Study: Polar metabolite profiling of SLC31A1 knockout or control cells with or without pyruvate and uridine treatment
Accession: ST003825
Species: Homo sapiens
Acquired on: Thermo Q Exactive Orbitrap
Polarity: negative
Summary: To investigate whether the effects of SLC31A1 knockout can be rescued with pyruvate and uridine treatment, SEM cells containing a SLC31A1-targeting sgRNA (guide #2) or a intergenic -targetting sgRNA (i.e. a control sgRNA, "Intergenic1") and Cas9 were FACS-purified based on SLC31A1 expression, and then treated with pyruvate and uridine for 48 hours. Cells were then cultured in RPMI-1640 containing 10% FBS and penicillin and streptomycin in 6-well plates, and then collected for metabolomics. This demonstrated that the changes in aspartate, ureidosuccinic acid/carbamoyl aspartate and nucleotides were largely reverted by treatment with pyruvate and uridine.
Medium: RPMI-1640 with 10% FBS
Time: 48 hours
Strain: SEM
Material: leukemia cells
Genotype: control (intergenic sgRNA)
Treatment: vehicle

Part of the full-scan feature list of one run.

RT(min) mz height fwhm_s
3.29 155.963 6.0e5 19
3.29 114.968 5.6e5 15
3.29 229.954 4.7e5 21
3.32 128.964 1.2e6 31
3.32 87.885 1.1e6 6
3.32 130.023 9.8e5 12
3.32 394.750 6.8e5 3
3.32 120.009 6.4e5 72
3.32 136.004 6.0e5 19
3.32 92.014 5.8e5 15
3.32 181.992 4.8e5 18
3.32 291.950 3.6e5 13
3.32 87.996 2.6e5 6
3.34 258.010 1.5e6 5
3.34 94.996 1.2e6 9
3.34 73.029 7.3e5 12
3.34 153.007 5.3e5 24
3.36 395.051 8.5e5 5
3.36 396.022 6.5e5 7
3.36 416.948 4.0e5 11
3.37 153.067 9.3e5 13
3.37 302.966 5.2e5 9
3.37 187.960 5.0e5 18
3.39 155.976 7.5e5 7
3.39 139.023 3.3e5 6
3.42 153.988 1.2e6 9
3.42 257.866 1.1e6 6
3.42 197.481 1.1e6 9
3.42 235.978 6.9e5 7
3.42 87.009 4.1e5 48
3.44 185.961 1.0e6 25
3.44 125.997 4.6e5 7
3.47 261.974 1.5e6 7
3.47 175.486 1.4e6 10
3.47 138.991 1.3e6 7
3.47 127.972 8.0e5 6
3.49 243.989 6.8e5 5
3.49 168.046 1.1e6 7
3.51 261.011 2.6e5 9
3.52 153.067 1.0e6 12
3.52 156.001 7.8e5 12
3.52 290.957 4.8e5 17
3.54 394.882 1.2e6 6
3.54 257.938 1.1e6 9
3.54 259.949 4.5e5 10
3.54 173.007 1.4e6 6
3.54 234.985 1.4e6 4
3.54 201.002 1.0e6 15
3.57 138.943 8.5e5 13
3.57 235.978 7.2e5 9
3.59 197.977 1.4e6 15
3.59 302.015 5.9e5 6
3.62 87.996 1.4e6 13
3.63 340.955 5.1e5 7
3.64 188.984 1.2e6 9
3.64 416.947 6.2e5 4
3.66 139.023 1.6e6 9
3.66 215.988 1.3e6 6
3.66 263.973 8.4e5 6
3.66 305.979 7.9e5 6
3.69 228.008 1.0e6 12
3.69 178.987 1.0e6 15
3.69 306.842 9.0e5 10
3.71 275.013 7.0e5 10
3.71 138.943 1.1e6 16
3.71 286.971 6.4e5 10
3.74 140.990 1.5e6 12
3.74 198.014 1.5e6 12
3.74 108.004 1.5e6 13
3.76 123.056 1.2e6 34
3.79 307.128 8.4e5 5
3.81 244.007 8.3e5 3
3.81 138.002 7.7e5 6
3.83 396.022 1.5e6 27
3.84 234.970 1.4e6 15
3.84 142.963 1.2e6 6
3.84 261.990 1.2e6 6
3.86 291.957 1.3e6 9
3.86 200.983 1.2e6 9
3.89 229.016 1.5e6 46
3.89 228.008 1.2e6 12
3.91 241.974 1.3e6 15
3.91 275.013 9.6e5 9
3.94 173.007 1.5e6 9
3.94 180.988 1.4e6 7
3.94 286.971 1.4e6 16
3.96 258.956 1.1e6 6
3.96 147.015 1.4e6 10
3.96 233.987 1.3e6 6
3.96 307.128 1.1e6 4
4.03 395.926 1.3e6 24
4.06 379.008 1.0e6 6
4.08 80.965 1.1e6 6
4.08 307.131 9.8e5 3
4.10 310.978 9.6e5 7
4.13 176.984 1.5e6 19
4.13 108.003 1.3e6 9
4.16 233.977 1.4e6 15
4.18 200.984 1.5e6 7
4.18 197.006 1.5e6 10
